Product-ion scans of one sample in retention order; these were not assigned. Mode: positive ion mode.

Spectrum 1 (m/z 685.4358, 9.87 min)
m/e  norm. int. (%)
109.0992  5
155.1781  2
167.0626  2
207.1052  3
239.0561  3
239.0808  3
251.0856  3
264.2691  4
282.2816  2
296.3470  2
300.2838  6
347.1493  2
363.1952  3
417.3073  2
423.2039  12
441.2055  4
497.2802  18
498.2886  6
530.3699  3
590.5155  3
629.3105  2
629.3644  9
629.4096  5
630.3211  3
630.3644  11
670.3049  3
683.4485  3
685.4313  100

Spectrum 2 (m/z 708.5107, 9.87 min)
m/e  norm. int. (%)
109.0991  7
124.0967  7
186.0904  7
300.3326  14
363.1714  19
377.3173  6
383.1460  9
384.1466  7
419.2340  10
419.4350  8
420.2311  7
439.2071  67
440.2086  21
441.1956  9
495.2669  91
496.2609  38
497.2717  8
551.3270  100
552.3286  38
553.3347  8
607.3003  11
607.3958  77
608.3924  31
609.3906  11
610.3961  7
663.4555  38
664.4580  9
706.5851  7

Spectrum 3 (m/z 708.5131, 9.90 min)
m/e  norm. int. (%)
96.0837  5
138.1253  4
148.0849  4
182.1883  4
209.2065  4
293.2173  4
327.0739  6
335.2888  4
380.2716  5
383.1504  10
437.1785  4
439.1208  5
439.2034  45
440.2071  22
475.3011  4
495.2640  100
496.2717  23
497.2673  7
551.3276  84
552.3274  45
553.3405  13
607.3868  51
608.3893  27
609.3850  5
663.4600  15
664.4655  9
665.4396  6
705.4818  5

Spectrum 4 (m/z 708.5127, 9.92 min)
m/e  norm. int. (%)
142.1431  4
156.0648  3
161.1387  3
363.1669  5
383.1400  14
384.1416  4
439.1998  54
440.2049  14
441.2201  3
495.2662  70
496.2683  17
498.2822  4
551.2537  4
551.3257  100
552.3328  30
607.3900  48
608.0614  3
608.4020  12
610.3834  4
663.4504  10
664.4539  7
665.4531  4

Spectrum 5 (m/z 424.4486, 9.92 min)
m/e  norm. int. (%)
116.0589  7
132.1395  5
137.1191  5
138.1257  6
144.1478  6
167.0931  5
172.1616  8
199.2178  5
215.1457  4
230.0966  5
271.3102  6
282.3197  5
284.2888  6
324.3619  7
336.3552  6
338.3741  12
352.3585  13
352.4130  6
353.3638  7
354.3679  5
355.3659  8
356.4158  6
364.3936  13
365.4000  6
381.3810  5
382.4029  10
422.4709  10
424.4494  100

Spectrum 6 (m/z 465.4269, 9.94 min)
m/e  norm. int. (%)
124.1009  2
154.1278  2
187.1449  1
189.1623  1
225.0439  3
234.2316  1
267.2616  2
282.3142  2
284.3361  2
296.3302  2
311.0991  1
311.2957  2
336.3694  2
338.3754  3
340.3616  2
343.1809  2
349.2008  2
408.4053  2
463.4098  2
465.4264  100

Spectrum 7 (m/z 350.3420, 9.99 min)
m/e  norm. int. (%)
294.1876  5
350.3416  100

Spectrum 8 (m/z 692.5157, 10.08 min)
m/e  norm. int. (%)
138.0761  3
435.3228  4
479.2650  6
480.2580  4
481.1995  3
481.2471  23
496.2616  3
535.3318  100
536.3344  32
537.3145  38
538.3062  5
576.5144  3
591.3960  66
592.3984  21
593.3701  28
594.3978  8
597.4725  4
647.4632  43
648.4620  14
649.4356  19
650.4490  7
651.5397  3

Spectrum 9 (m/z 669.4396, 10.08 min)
m/e  norm. int. (%)
118.0602  4
130.0906  4
161.0984  5
325.3605  4
425.1773  5
481.2542  6
495.2678  7
537.3269  6
538.2972  4
538.3304  5
593.3812  6
594.3773  6
622.0326  11
623.0200  4
667.7288  4
669.4373  100

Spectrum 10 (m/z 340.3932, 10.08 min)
m/e  norm. int. (%)
97.1058  6
109.1040  6
119.0872  5
166.0556  6
181.1590  5
193.0804  6
252.2750  8
254.2856  6
281.1510  7
338.3728  13
340.3917  100

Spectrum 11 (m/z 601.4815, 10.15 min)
m/e  norm. int. (%)
97.0681  6
99.0799  5
147.1182  4
175.1440  4
189.1221  4
190.1393  4
206.1350  4
227.1371  5
231.2013  4
585.4236  5
598.6129  5
599.4838  7
599.5234  17
599.7354  4
601.4822  100

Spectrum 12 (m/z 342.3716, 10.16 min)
m/e  norm. int. (%)
206.0022  5
216.2350  7
340.3918  100

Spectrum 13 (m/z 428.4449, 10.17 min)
m/e  norm. int. (%)
216.1319  3
282.3199  8
300.3250  100
301.3261  13
323.3325  5
338.3734  8
339.3849  10
425.4880  6
426.4204  4

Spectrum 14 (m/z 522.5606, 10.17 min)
m/e  norm. int. (%)
111.0201  4
114.1356  4
191.1067  4
239.2363  8
242.1954  5
244.2693  3
268.3023  12
270.2711  5
270.3131  9
282.3192  4
283.3143  4
294.3194  3
296.2683  4
296.3338  8
297.3318  6
323.3304  3
324.3157  4
328.3537  14
329.3535  4
338.3746  5
387.1748  4
410.4401  4
477.4093  5
479.4229  5
506.5630  5
519.4368  4
520.5767  8
522.5582  100

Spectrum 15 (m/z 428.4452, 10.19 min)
m/e  norm. int. (%)
95.0899  7
97.0829  7
111.0840  7
143.1523  8
146.1194  6
151.0856  6
161.1376  7
162.1290  7
163.1465  5
202.1711  6
227.1809  7
239.2220  7
246.1881  7
282.3222  10
292.2219  6
300.2747  8
300.3238  100
301.3329  33
322.3444  8
323.3277  7
337.3707  6
338.3747  9
340.3745  5
356.3882  7
364.3976  6
425.4922  9
426.4990  20

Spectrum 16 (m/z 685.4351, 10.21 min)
m/e  norm. int. (%)
685.4351  100

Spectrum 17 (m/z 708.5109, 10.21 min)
m/e  norm. int. (%)
439.2030  18
440.2079  4
495.2653  91
496.2685  29
497.2733  5
551.3275  100
552.3311  35
553.3339  8
607.3903  81
608.3947  33
609.3963  9
663.4523  51
664.4567  23
665.4596  5

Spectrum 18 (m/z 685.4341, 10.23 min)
m/e  norm. int. (%)
685.4341  100

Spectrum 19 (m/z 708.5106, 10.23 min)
m/e  norm. int. (%)
439.2030  19
440.2050  6
495.2645  100
496.2667  33
497.2731  5
551.3266  100
552.3286  37
553.3364  7
607.3897  78
608.3936  30
609.3990  6
663.4517  40
664.4579  16
665.4565  4

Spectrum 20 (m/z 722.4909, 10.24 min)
m/e  norm. int. (%)
383.1402  4
439.2005  11
440.2029  4
495.2645  56
496.2676  17
497.2730  3
551.3263  52
552.3329  18
607.3895  33
608.3917  13
663.4517  17
664.4553  8
685.4350  100
686.4401  6

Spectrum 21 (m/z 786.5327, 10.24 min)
m/e  norm. int. (%)
123.0947  6
124.0880  100
125.0893  11
126.0805  4
495.2674  22
496.2761  11
551.3311  28
552.3306  14
607.3923  26
608.3933  8
609.3947  3
663.4505  13
664.4421  4

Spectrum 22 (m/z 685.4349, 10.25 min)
m/e  norm. int. (%)
685.2686  1
685.4344  100

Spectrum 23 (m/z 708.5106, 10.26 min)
m/e  norm. int. (%)
383.1357  3
439.1973  20
440.2040  6
495.2671  100
496.2720  25
497.2690  4
551.2667  7
551.3264  92
552.3317  36
553.3359  6
607.3887  78
608.3923  28
609.3961  9
663.4540  39
664.4551  21
665.4626  5

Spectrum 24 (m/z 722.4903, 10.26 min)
m/e  norm. int. (%)
439.2051  10
440.2084  3
495.2654  64
496.2679  20
551.3306  62
552.3348  23
553.3359  3
607.3917  40
608.3946  19
663.4553  19
664.4523  10
685.4357  100
686.4346  5

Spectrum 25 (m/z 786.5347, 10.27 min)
m/e  norm. int. (%)
123.0930  16
124.0878  100
125.0861  9
439.2033  6
495.2621  21
496.2665  10
551.3282  26
552.3336  9
607.3908  25
608.3969  10
609.4016  3
663.4553  11
664.4594  8

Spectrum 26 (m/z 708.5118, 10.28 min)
m/e  norm. int. (%)
439.2038  17
440.2072  5
495.2663  96
496.2712  29
497.2713  4
551.3281  100
552.3320  35
553.3334  7
607.3921  89
608.3948  35
609.3984  7
663.4543  53
664.4573  22
665.4624  6

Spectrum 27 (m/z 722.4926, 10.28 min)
m/e  norm. int. (%)
439.2027  9
495.2654  41
496.2701  12
551.3287  35
552.3311  13
607.3901  26
608.3956  10
663.4538  12
664.4573  7
685.4361  100
686.4388  5

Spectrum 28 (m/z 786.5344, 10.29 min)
m/e  norm. int. (%)
122.0970  4
123.0931  16
124.0882  100
125.0866  18
184.0743  3
495.2646  16
496.2667  9
551.3273  21
552.3321  7
607.3918  16
608.3937  7
663.4595  10
664.4602  6

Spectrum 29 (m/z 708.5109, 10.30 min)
m/e  norm. int. (%)
439.2028  17
440.2071  4
495.2651  93
496.2679  28
497.2705  5
551.3276  100
552.3311  36
553.3332  7
607.3901  88
608.3939  33
609.3957  8
663.4523  49
664.4556  23
665.4586  6

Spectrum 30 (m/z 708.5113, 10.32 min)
m/e  norm. int. (%)
439.2016  17
440.2045  4
495.2645  100
496.2685  35
497.2689  7
551.3279  97
552.3315  34
553.3347  6
607.3909  67
608.3929  30
609.3978  5
663.4539  39
664.4562  15
665.4589  4

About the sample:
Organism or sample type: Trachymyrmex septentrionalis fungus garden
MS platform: maXis
Material: fungus garden
Method: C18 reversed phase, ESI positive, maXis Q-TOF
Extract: dichloromethane:methanol 2:1
Dataset: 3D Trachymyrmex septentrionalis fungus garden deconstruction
